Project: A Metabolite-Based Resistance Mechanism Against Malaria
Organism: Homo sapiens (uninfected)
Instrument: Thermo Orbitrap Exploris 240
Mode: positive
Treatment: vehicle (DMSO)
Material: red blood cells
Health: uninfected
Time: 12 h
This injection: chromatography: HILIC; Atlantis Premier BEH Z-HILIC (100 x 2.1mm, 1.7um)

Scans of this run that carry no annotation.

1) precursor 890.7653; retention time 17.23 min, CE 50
467.1901 (310)  553.3101 (491)  654.3585 (999)  655.3615 (344)  749.4467 (286)  767.4416 (879)  768.4464 (451)  772.4230 (321)  820.4881 (258)  866.4946 (516).

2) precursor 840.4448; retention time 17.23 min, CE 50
466.2610 (527)  467.1874 (431)  654.3530 (957)  718.1247 (484)  767.4503 (999)  832.0821 (513)  838.9411 (494).

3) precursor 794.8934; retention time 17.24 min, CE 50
88.9398 (807)  180.1900 (995)  235.7292 (862)  488.5750 (999).

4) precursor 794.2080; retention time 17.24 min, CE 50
108.9983 (904)  178.9645 (749)  246.9242 (999)  256.1671 (795).

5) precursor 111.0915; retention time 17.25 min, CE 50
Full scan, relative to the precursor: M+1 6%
70.0651 (217)  111.0916 (999).

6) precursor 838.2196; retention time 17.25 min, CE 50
102.6206 (390)  110.0715 (999)  120.0806 (571)  809.7675 (425).

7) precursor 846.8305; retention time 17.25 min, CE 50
412.4964 (957)  767.4372 (999).

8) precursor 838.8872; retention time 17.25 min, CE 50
110.0713 (999)  120.0802 (350)  129.1022 (413)  346.9903 (231).

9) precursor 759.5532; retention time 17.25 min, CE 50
630.0497 (999).

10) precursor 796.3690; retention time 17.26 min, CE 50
654.3509 (999)  767.4421 (762)  772.4184 (776).

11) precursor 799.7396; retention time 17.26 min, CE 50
429.2404 (999)  483.0425 (947).

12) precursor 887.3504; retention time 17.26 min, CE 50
110.0713 (999)  120.0810 (275)  129.1021 (345)  359.7822 (260).

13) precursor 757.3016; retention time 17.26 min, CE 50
467.1904 (500)  484.2859 (419)  524.2526 (503)  538.2238 (558)  553.3131 (928)  560.3405 (385)  566.2770 (390)  654.3596 (999)  685.3858 (419).

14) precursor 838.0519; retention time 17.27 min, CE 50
110.0715 (999)  111.1697 (508)  142.6783 (550)  228.4191 (573).

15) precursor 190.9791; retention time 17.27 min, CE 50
45.6316 (273)  47.5484 (282)  58.1635 (269)  70.2855 (268)  94.3046 (292)  105.9630 (999)  128.7932 (289)  148.8075 (284).

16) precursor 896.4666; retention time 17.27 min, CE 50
608.3312 (999).

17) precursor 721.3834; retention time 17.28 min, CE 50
410.2131 (999)  593.7980 (997).

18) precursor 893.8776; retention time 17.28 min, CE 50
523.1248 (745)  554.2920 (726)  580.5150 (752)  654.3595 (999)  767.4385 (871)  859.9714 (939)  866.5142 (890).

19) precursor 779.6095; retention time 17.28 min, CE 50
433.0973 (999).

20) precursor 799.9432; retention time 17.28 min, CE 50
460.3510 (830)  535.5811 (794)  654.3534 (999)  688.7316 (673).

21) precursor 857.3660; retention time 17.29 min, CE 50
913.5015 (996)  913.9153 (795)  1180.4043 (742)  2975.7219 (917)  5666.7749 (999).

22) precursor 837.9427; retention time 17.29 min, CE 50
110.0714 (999)  120.0811 (358)  132.8235 (320)  168.9020 (341)  705.5876 (329).

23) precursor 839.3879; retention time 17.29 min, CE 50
110.0711 (999)  120.0811 (385)  138.8233 (226)  218.0624 (235).

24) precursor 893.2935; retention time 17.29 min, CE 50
767.4529 (999).

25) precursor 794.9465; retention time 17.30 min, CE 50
186.0710 (961)  191.8837 (873)  369.3904 (912)  509.9601 (999).

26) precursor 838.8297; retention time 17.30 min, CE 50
91.0373 (272)  109.9700 (271)  110.0712 (999)  120.0803 (357)  129.1023 (334)  173.9114 (268).

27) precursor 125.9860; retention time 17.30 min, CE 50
68.5637 (290)  74.3280 (292)  84.9598 (403)  88.1867 (284)  108.0445 (999).

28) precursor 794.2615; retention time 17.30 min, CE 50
85.8955 (928)  92.1946 (999)  139.8656 (871).

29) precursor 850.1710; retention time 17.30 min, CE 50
436.2109 (796)  591.0827 (861)  654.3735 (999)  695.1591 (846).

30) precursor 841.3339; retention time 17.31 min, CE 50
467.1866 (292)  484.2869 (270)  553.3091 (522)  554.2961 (265)  654.3582 (999)  655.3619 (252)  749.4412 (285)  767.4399 (843)  768.4474 (360)  820.4840 (359).

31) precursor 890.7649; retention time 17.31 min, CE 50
400.1612 (291)  467.1888 (321)  553.3092 (370)  654.3574 (999)  655.3619 (367)  656.3665 (285)  767.4431 (954)  768.4481 (333)  820.4773 (280)  866.5075 (532).

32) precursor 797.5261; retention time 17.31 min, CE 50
467.1912 (347)  553.3125 (488)  637.3299 (305)  639.3535 (280)  654.3622 (999)  655.3606 (554)  767.4452 (875)  768.4460 (472)  792.5868 (281)  794.9228 (273).

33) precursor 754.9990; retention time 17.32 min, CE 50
144.0984 (895)  145.1549 (908)  186.0082 (922)  412.9640 (999)  539.2408 (994).

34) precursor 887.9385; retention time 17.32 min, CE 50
110.0712 (999)  120.0815 (587)  124.0463 (367)  129.1026 (508)  168.0229 (394)  179.0047 (393)  232.2867 (458).

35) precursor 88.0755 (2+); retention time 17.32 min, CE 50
43.0177 (280)  70.0650 (732)  71.7605 (103)  88.0756 (999)  105.5298 (117).

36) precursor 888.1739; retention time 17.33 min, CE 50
110.0715 (999)  120.0811 (563)  129.1024 (591)  153.8842 (336)  218.8863 (426).

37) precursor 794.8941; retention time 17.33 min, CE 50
91.4192 (787)  110.0713 (999)  127.2318 (876)  130.2134 (799)  228.4153 (839).

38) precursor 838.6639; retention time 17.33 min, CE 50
110.0718 (999)  120.0807 (630)  129.1024 (604)  132.8684 (348)  424.2780 (388).

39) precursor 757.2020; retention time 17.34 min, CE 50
456.0595 (417)  467.1853 (388)  524.2467 (450)  538.2217 (871)  538.3237 (392)  553.3143 (466)  654.3614 (999)  655.3632 (463).

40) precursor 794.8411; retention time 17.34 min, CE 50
99.0291 (721)  103.0913 (656)  110.0710 (999)  125.9144 (721)  210.0130 (624)  221.2076 (745)  357.9618 (676)  444.3072 (741)  528.0954 (727).

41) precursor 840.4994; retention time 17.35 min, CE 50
467.1886 (494)  497.2125 (358)  593.3395 (477)  654.3655 (999)  760.3971 (381)  767.4395 (857)  813.4547 (440).

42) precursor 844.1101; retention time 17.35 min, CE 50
443.4075 (556)  767.4402 (999)  768.4367 (682)  788.7473 (631).

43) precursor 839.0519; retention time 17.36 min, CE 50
91.1983 (271)  94.7931 (240)  95.6837 (234)  110.0714 (999)  120.0805 (311)  129.1030 (415)  164.2889 (240)  228.4293 (262)  297.4799 (224)  319.4839 (236).

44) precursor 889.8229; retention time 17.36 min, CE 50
500.8445 (898)  553.3130 (933)  654.3525 (999)  767.4343 (929).

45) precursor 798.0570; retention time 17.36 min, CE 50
709.9078 (999).

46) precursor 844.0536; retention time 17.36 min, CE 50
553.3188 (934)  654.3682 (999)  655.3577 (853)  772.4146 (729).

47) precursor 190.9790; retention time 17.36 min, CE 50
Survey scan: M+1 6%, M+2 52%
49.9082 (403)  60.4765 (350)  63.9051 (373)  70.5927 (383)  91.6306 (416)  94.2135 (432)  94.3771 (400)  105.9631 (999)  122.2365 (428).

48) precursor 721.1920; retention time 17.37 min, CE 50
451.7628 (999).

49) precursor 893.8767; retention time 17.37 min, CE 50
472.2466 (667)  492.4557 (678)  654.3497 (878)  675.1356 (729)  767.4522 (999).

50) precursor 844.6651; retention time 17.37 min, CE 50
746.0364 (628)  841.8838 (999).

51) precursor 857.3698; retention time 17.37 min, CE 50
517.9655 (774)  624.0581 (823)  761.9200 (999)  789.9809 (885).

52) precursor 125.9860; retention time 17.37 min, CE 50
46.8648 (317)  47.0683 (300)  58.1623 (279)  60.2889 (299)  108.0447 (999).

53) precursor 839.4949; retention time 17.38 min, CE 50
88.0671 (283)  93.0440 (293)  110.0713 (999)  120.0805 (467)  438.2857 (261)  438.5165 (262)  654.9034 (296).

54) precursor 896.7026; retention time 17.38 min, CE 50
428.1623 (820)  656.3732 (999)  765.4093 (839)  807.4229 (966).

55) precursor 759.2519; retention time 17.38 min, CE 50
587.3480 (999)  654.3474 (904).

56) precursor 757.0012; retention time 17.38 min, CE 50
442.7819 (408)  571.3259 (393)  586.7108 (509)  654.3557 (999).

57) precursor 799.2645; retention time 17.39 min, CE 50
799.8979 (999)  865.9386 (589)  885.7496 (710).

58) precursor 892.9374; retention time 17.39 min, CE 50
439.6234 (786)  520.4269 (936)  665.9753 (999)  738.9192 (954)  767.4392 (930).

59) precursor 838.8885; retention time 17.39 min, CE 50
512.0158 (999).

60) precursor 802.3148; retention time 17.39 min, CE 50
470.0900 (999).

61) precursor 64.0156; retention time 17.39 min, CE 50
54.3383 (999).

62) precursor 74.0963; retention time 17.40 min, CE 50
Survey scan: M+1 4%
46.0651 (104)  74.0964 (999).

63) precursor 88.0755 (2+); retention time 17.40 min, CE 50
42.1730 (82)  43.0179 (364)  43.0542 (109)  64.8770 (94)  70.0651 (664)  75.8480 (108)  88.0757 (999)  122.5235 (84)  144.2851 (91)  145.5544 (95).

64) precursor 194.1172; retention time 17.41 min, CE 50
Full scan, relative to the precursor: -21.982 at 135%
58.0651 (198)  95.0666 (108)  107.0493 (199)  135.0438 (999)  194.1180 (379).

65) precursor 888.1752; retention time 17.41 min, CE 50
110.0714 (999)  120.0809 (440)  246.0452 (281)  443.9262 (282)  734.8430 (297)  845.8855 (338).

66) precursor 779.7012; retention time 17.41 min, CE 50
501.0664 (905)  526.3901 (999).

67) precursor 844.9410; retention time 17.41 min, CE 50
412.4292 (626)  841.8528 (999).

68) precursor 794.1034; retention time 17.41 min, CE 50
129.1506 (824)  180.8123 (881)  256.1999 (999)  463.1499 (848).

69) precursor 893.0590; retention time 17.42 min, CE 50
603.4948 (999).

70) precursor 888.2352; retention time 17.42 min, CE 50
94.2877 (510)  105.2155 (477)  110.0715 (999)  137.4977 (456)  424.6123 (505)  493.6512 (455).

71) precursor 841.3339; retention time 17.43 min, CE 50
553.3055 (460)  637.3303 (351)  654.3565 (984)  655.3514 (423)  749.4510 (283)  767.4405 (999)  768.4364 (337)  772.4268 (391)  813.4214 (330)  820.4895 (349).

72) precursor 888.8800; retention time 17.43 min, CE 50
98.3021 (358)  110.0714 (999)  120.0802 (448)  128.4148 (398)  129.1026 (484)  137.8009 (395)  160.3920 (383)  185.3135 (369)  230.5893 (356).

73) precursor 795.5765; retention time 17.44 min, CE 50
106.7165 (999)  222.2065 (886)  348.1458 (901).

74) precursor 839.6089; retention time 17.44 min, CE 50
110.0714 (999)  120.0811 (380)  129.1024 (370)  169.9789 (400)  242.9662 (360)  326.9323 (348)  463.7409 (352)  613.3799 (363)  720.0076 (412)  720.2475 (378).

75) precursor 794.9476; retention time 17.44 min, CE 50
95.9956 (837)  554.6713 (907)  563.2706 (999)  689.2349 (967).

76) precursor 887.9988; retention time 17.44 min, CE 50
95.9371 (255)  110.0714 (999)  184.5278 (262)  193.4473 (279)  238.8232 (237)  240.7084 (246).

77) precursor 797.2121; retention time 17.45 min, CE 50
466.2741 (438)  467.1872 (673)  553.3083 (550)  654.3590 (757)  655.3624 (415)  656.3601 (502)  767.4463 (999)  768.4534 (464).

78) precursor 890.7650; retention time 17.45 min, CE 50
553.3106 (366)  595.3488 (284)  654.3583 (826)  655.3665 (288)  749.4456 (258)  767.4427 (999)  768.4435 (451)  772.4241 (275)  795.4288 (261)  879.2006 (274).

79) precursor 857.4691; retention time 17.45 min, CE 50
778.3556 (999).

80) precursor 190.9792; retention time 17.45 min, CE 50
47.8368 (338)  58.4177 (313)  62.5126 (340)  86.3121 (340)  89.4609 (357)  96.1221 (347)  105.9631 (999)  176.8424 (370).

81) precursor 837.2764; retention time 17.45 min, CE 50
110.0708 (999)  129.1024 (469)  285.2177 (512)  341.0523 (501)  794.3922 (473).

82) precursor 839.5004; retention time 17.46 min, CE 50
279.9328 (815)  304.2052 (954)  452.3036 (837)  596.7823 (999).

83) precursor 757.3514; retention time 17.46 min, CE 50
1137.5157 (992)  1738.7809 (843)  2936.1284 (999).

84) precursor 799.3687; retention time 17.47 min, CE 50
799.3912 (999)  1499.7798 (596)  3705.1536 (731)  4823.3149 (710).

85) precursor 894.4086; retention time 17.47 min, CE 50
846.5243 (999).

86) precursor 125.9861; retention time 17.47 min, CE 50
88.0288 (468)  97.5970 (470)  108.0445 (999).

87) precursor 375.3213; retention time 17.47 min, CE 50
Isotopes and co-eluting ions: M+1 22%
70.0214 (999)  191.7942 (801)  286.1216 (849)  372.0377 (834).

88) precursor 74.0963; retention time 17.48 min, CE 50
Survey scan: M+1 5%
46.0651 (106)  74.0964 (999).

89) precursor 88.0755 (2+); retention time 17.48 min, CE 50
41.7926 (76)  43.0179 (235)  43.0542 (102)  51.3700 (55)  70.0650 (560)  88.0757 (999)  94.5285 (68).

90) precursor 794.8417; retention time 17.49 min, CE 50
95.4706 (897)  118.5129 (999)  159.6947 (873)  361.2719 (929)  418.2088 (799).

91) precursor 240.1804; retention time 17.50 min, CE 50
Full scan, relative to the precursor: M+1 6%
59.9421 (926)  90.9404 (899)  161.1823 (873)  198.8821 (999).

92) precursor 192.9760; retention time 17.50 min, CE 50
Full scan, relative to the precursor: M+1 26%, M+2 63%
70.7879 (715)  87.2050 (721)  107.9603 (999).

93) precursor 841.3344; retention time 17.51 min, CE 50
637.3399 (999)  654.3564 (866)  767.4404 (980)  768.4326 (590)  838.6641 (603).

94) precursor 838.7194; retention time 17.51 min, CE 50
90.6858 (827)  170.2556 (807)  181.9763 (817)  235.8943 (999).

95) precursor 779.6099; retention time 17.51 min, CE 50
493.9729 (985)  652.2384 (815)  757.5115 (999).

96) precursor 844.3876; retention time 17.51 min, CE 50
465.1339 (927)  739.1362 (999)  842.4817 (977).

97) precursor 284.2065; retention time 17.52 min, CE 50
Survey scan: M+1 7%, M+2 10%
60.3924 (879)  174.6775 (834)  228.4315 (999)  246.1411 (800)  254.4046 (912).

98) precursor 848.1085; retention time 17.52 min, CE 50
110.0715 (999)  529.6318 (382)  676.3860 (356)  686.4244 (497).

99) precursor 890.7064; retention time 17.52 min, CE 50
553.3090 (459)  654.3618 (738)  693.3807 (429)  708.3607 (385)  767.4489 (999)  856.8370 (399)  866.5112 (480).

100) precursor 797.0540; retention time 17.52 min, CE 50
409.0816 (859)  457.7112 (999).

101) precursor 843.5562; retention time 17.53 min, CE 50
1114.7206 (798)  1415.8687 (770)  1583.4116 (875)  2423.4993 (958)  5049.4131 (999).

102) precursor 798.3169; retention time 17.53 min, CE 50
84.0808 (463)  86.0967 (279)  110.0717 (999)  120.0808 (428)  129.1015 (330)  346.7733 (253).

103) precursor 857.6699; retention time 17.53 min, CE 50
502.3343 (999)  621.7468 (983).

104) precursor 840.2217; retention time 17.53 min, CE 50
110.0713 (999)  147.0543 (350)  373.3177 (369)  770.9577 (374).

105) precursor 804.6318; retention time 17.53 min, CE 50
94.5135 (910)  181.1339 (898)  225.2503 (956)  236.4580 (907)  507.2488 (999).

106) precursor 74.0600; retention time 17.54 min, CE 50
46.0651 (999)  74.0600 (48).

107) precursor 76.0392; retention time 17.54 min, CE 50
76.0394 (999)  76.1030 (713).

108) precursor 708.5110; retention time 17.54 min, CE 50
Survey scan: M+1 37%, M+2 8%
327.0777 (962)  383.1396 (566)  439.2031 (631)  495.2631 (999)  551.3282 (732)  570.1959 (157)  607.3895 (343)  686.7869 (177).

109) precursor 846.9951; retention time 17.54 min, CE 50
110.0715 (999)  121.8814 (376)  139.9006 (330)  154.9669 (304)  251.1382 (311)  365.1151 (349).

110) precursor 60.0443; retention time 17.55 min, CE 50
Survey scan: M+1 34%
42.0337 (16)  43.0178 (380)  55.5393 (10)  60.0443 (999).

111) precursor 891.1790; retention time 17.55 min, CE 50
654.3540 (999)  767.4431 (799).

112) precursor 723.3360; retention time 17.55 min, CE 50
86.1892 (964)  171.7285 (999)  196.9752 (953)  656.7267 (926).

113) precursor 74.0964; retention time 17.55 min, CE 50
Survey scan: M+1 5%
46.0651 (102)  74.0964 (999).

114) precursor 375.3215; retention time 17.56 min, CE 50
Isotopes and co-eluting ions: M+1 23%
74.8243 (999)  99.9992 (930)  158.1429 (896)  219.4460 (939)  291.6690 (924).

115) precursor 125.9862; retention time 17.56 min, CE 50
87.9657 (446)  108.0445 (999)  113.5195 (490).

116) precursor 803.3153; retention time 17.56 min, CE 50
137.9355 (900)  222.8964 (999)  495.9554 (941)  609.2766 (902).

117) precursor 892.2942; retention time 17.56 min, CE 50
110.0711 (999)  120.0814 (238)  129.1024 (230)  302.7904 (240).

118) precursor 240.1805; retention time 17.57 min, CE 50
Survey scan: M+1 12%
55.6036 (999)  94.5600 (751).
